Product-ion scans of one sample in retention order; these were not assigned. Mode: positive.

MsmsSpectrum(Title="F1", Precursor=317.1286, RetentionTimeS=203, Mz=[104.052, 107.048, 116.070, 120.080, 126.101, 129.068, 129.100, 138.064, 147.026, 158.980, 162.974, 180.983, 195.114, 234.106], I=[808, 579, 802, 802, 808, 683, 598, 526, 506, 940, 999, 500, 486, 506])

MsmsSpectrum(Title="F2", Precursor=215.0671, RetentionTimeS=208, Mz=[98.058, 99.062, 108.077, 110.057, 115.054, 130.066, 134.955, 138.127, 151.122, 153.068, 189.072, 191.085, 192.089, 211.142], I=[397, 188, 249, 185, 235, 239, 296, 202, 202, 198, 333, 999, 198, 256])

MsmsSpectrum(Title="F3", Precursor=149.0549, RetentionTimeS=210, Mz=[95.047, 95.059, 102.046, 103.053, 104.982, 104.993, 105.044, 106.067, 111.053, 117.057, 119.045, 120.080, 128.062, 131.058], I=[72, 91, 94, 999, 72, 77, 125, 122, 89, 97, 80, 77, 80, 152])

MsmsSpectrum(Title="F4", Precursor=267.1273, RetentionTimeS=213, Mz=[95.060, 98.058, 103.053, 107.048, 108.051, 109.074, 112.039, 120.081, 122.025, 129.068, 134.027, 135.026, 138.066, 196.096], I=[54, 64, 51, 999, 54, 58, 54, 123, 69, 59, 435, 53, 57, 73])

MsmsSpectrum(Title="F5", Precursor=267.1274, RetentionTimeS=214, Mz=[97.967, 103.052, 107.048, 110.070, 113.963, 120.080, 129.069, 134.026, 135.029, 135.089, 152.072, 193.130, 196.096, 220.090], I=[117, 111, 947, 185, 119, 288, 165, 999, 108, 96, 94, 106, 141, 103])

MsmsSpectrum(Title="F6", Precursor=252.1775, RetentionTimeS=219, Mz=[121.075, 122.083, 123.055, 123.091, 134.955, 149.071, 150.078, 151.086, 165.139, 177.103, 191.118, 193.133, 194.137, 252.181], I=[100, 68, 41, 60, 40, 119, 150, 250, 37, 47, 35, 999, 111, 62])

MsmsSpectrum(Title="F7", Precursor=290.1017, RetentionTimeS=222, Mz=[98.060, 102.053, 105.069, 120.080, 122.060, 129.101, 130.064, 134.026, 146.060, 157.085, 170.096, 182.119, 211.145, 290.105], I=[227, 244, 341, 328, 214, 460, 268, 999, 211, 257, 357, 268, 433, 233])

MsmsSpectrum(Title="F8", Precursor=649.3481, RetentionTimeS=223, Mz=[133.059, 199.143, 227.139, 298.175, 574.814, 618.845, 619.344, 619.844, 632.327, 640.839, 641.339, 641.840, 642.340, 649.352], I=[69, 54, 226, 97, 39, 182, 141, 39, 52, 999, 678, 263, 70, 266])

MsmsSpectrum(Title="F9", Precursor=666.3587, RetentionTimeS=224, Mz=[227.139, 298.176, 426.234, 509.261, 536.270, 635.855, 636.357, 636.859, 649.339, 657.848, 658.350, 658.852, 659.356, 666.362], I=[201, 173, 45, 46, 46, 136, 104, 58, 79, 999, 641, 294, 76, 252])

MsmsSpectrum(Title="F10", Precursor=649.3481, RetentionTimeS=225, Mz=[133.060, 199.145, 227.139, 298.177, 338.168, 618.844, 619.340, 619.842, 632.326, 640.839, 641.338, 641.839, 642.339, 649.352], I=[68, 83, 222, 138, 54, 136, 109, 47, 51, 999, 804, 335, 87, 388])

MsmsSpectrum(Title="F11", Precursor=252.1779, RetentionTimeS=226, Mz=[95.059, 120.079, 121.075, 122.083, 123.054, 123.091, 149.070, 150.078, 151.086, 152.088, 165.139, 177.102, 193.134, 194.137], I=[45, 35, 97, 76, 63, 47, 68, 139, 287, 28, 32, 81, 999, 122])

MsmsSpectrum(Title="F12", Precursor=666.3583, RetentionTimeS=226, Mz=[199.143, 227.139, 298.176, 544.786, 592.326, 635.855, 636.355, 636.854, 649.338, 657.848, 658.351, 658.852, 659.350, 666.362], I=[37, 192, 130, 55, 38, 173, 104, 42, 57, 999, 543, 257, 75, 293])

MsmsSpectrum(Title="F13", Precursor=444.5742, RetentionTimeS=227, Mz=[100.074, 133.060, 135.091, 199.144, 200.104, 227.139, 298.176, 396.883, 397.216, 429.904, 432.899, 433.234, 438.905, 439.234], I=[313, 446, 175, 348, 289, 999, 257, 474, 207, 241, 431, 305, 436, 221])

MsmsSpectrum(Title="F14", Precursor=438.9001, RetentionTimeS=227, Mz=[100.075, 104.051, 110.070, 115.088, 120.080, 128.107, 129.102, 133.062, 135.092, 136.075, 155.082, 185.163, 267.130, 283.097], I=[496, 851, 819, 580, 767, 451, 999, 470, 658, 915, 490, 464, 967, 928])

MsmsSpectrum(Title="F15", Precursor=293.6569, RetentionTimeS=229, Mz=[105.070, 112.085, 114.090, 115.055, 120.080, 122.096, 129.101, 130.049, 133.032, 158.061, 168.102, 173.059, 192.094, 193.133], I=[291, 193, 208, 220, 999, 222, 383, 196, 196, 219, 267, 231, 203, 923])

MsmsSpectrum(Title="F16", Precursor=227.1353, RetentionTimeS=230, Mz=[97.989, 105.044, 115.053, 120.079, 122.096, 130.065, 143.073, 144.082, 146.061, 156.079, 158.096, 181.098, 183.091, 211.124], I=[516, 302, 437, 220, 428, 669, 999, 241, 229, 293, 605, 312, 694, 309])

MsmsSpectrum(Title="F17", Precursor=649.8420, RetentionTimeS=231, Mz=[133.060, 199.144, 227.139, 298.176, 528.267, 618.844, 619.338, 619.840, 632.822, 640.839, 641.334, 641.835, 642.336, 649.846], I=[65, 56, 293, 143, 57, 99, 173, 116, 60, 659, 999, 514, 165, 323])

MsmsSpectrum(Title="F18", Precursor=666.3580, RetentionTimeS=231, Mz=[101.070, 133.060, 199.144, 227.139, 298.176, 592.322, 635.854, 636.356, 649.334, 657.849, 658.350, 658.852, 659.353, 666.363], I=[39, 52, 57, 154, 99, 41, 176, 126, 74, 999, 680, 262, 99, 311])

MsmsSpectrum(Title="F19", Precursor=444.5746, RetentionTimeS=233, Mz=[133.061, 199.144, 200.101, 227.139, 371.174, 396.882, 397.215, 421.760, 432.901, 434.884, 438.900, 439.235, 440.216, 440.876], I=[372, 660, 438, 999, 362, 404, 384, 387, 394, 270, 433, 448, 304, 304])

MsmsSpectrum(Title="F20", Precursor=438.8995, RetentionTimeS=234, Mz=[100.075, 128.106, 265.148, 267.086, 267.132, 302.173, 338.180, 349.123, 421.758, 422.259, 431.253, 434.889, 435.224, 436.242], I=[301, 406, 214, 193, 656, 397, 211, 208, 400, 337, 208, 782, 999, 211])

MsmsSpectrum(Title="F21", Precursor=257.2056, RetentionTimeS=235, Mz=[112.086, 114.090, 115.092, 126.102, 128.106, 128.142, 130.064, 132.044, 134.955, 142.087, 158.061, 185.166, 188.175, 194.136], I=[57, 999, 69, 58, 61, 65, 134, 125, 88, 182, 114, 82, 78, 171])

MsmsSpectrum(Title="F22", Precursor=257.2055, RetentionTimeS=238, Mz=[97.074, 103.054, 112.086, 114.090, 126.102, 128.107, 129.104, 130.066, 132.101, 133.030, 134.955, 142.085, 188.176, 189.138], I=[116, 107, 147, 999, 146, 333, 102, 139, 234, 113, 128, 225, 135, 107])

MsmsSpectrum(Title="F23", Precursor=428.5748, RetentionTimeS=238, Mz=[227.139, 264.124, 292.119, 293.131, 301.124, 309.137, 331.131, 389.170, 390.175, 407.181, 412.174, 422.901, 423.236, 425.193], I=[409, 378, 370, 867, 360, 496, 999, 952, 342, 689, 762, 607, 800, 745])

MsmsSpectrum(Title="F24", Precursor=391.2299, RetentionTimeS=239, Mz=[108.080, 110.095, 111.099, 112.111, 120.079, 124.038, 136.076, 149.024, 152.070, 179.154, 180.158, 223.144, 224.148, 391.232], I=[151, 347, 42, 96, 49, 43, 44, 42, 53, 712, 80, 999, 122, 48])

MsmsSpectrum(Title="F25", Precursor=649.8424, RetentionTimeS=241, Mz=[133.060, 227.139, 298.176, 528.265, 575.304, 619.336, 619.837, 632.822, 640.838, 641.331, 641.833, 642.333, 642.835, 649.844], I=[77, 238, 126, 52, 47, 217, 130, 46, 83, 999, 639, 240, 61, 382])

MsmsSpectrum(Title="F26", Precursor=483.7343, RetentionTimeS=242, Mz=[98.060, 110.070, 120.080, 132.065, 136.074, 169.133, 183.149, 195.114, 211.144, 212.059, 235.084, 261.122, 285.119, 297.138], I=[444, 441, 419, 308, 999, 317, 875, 514, 415, 371, 295, 688, 342, 339])

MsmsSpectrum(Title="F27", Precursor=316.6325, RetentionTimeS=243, Mz=[98.058, 100.074, 104.053, 105.068, 112.086, 120.080, 129.102, 130.063, 131.048, 134.026, 144.111, 162.973, 183.034, 228.016], I=[249, 701, 374, 226, 298, 502, 999, 546, 411, 622, 219, 290, 217, 234])

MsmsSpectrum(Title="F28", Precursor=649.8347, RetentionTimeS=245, Mz=[227.140, 298.178, 338.166, 443.259, 575.303, 619.340, 619.845, 620.336, 632.814, 640.842, 641.333, 641.389, 641.831, 642.336], I=[489, 310, 253, 155, 205, 258, 147, 133, 152, 504, 999, 157, 566, 244])

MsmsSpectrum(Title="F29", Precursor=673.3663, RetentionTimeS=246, Mz=[133.060, 227.139, 241.155, 298.175, 312.192, 642.862, 643.362, 643.865, 656.345, 664.857, 665.359, 665.860, 666.363, 673.370], I=[48, 87, 139, 53, 88, 179, 119, 38, 74, 999, 745, 331, 90, 267])

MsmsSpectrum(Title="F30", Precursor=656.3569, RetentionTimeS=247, Mz=[133.060, 227.138, 241.154, 298.176, 312.192, 617.341, 625.853, 626.352, 639.336, 647.847, 648.347, 648.849, 649.348, 656.359], I=[64, 103, 125, 60, 69, 54, 119, 124, 55, 999, 773, 307, 110, 268])

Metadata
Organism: Photorhabdus or Xenorhabdus
Instrument: impact
Preparation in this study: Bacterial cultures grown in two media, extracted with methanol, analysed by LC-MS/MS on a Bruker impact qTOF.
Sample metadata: method: Bruker impact qTOF LC-MS/MS; material: bacterial culture extract; extract: methanol
Project: PhotoXeno Thai screen
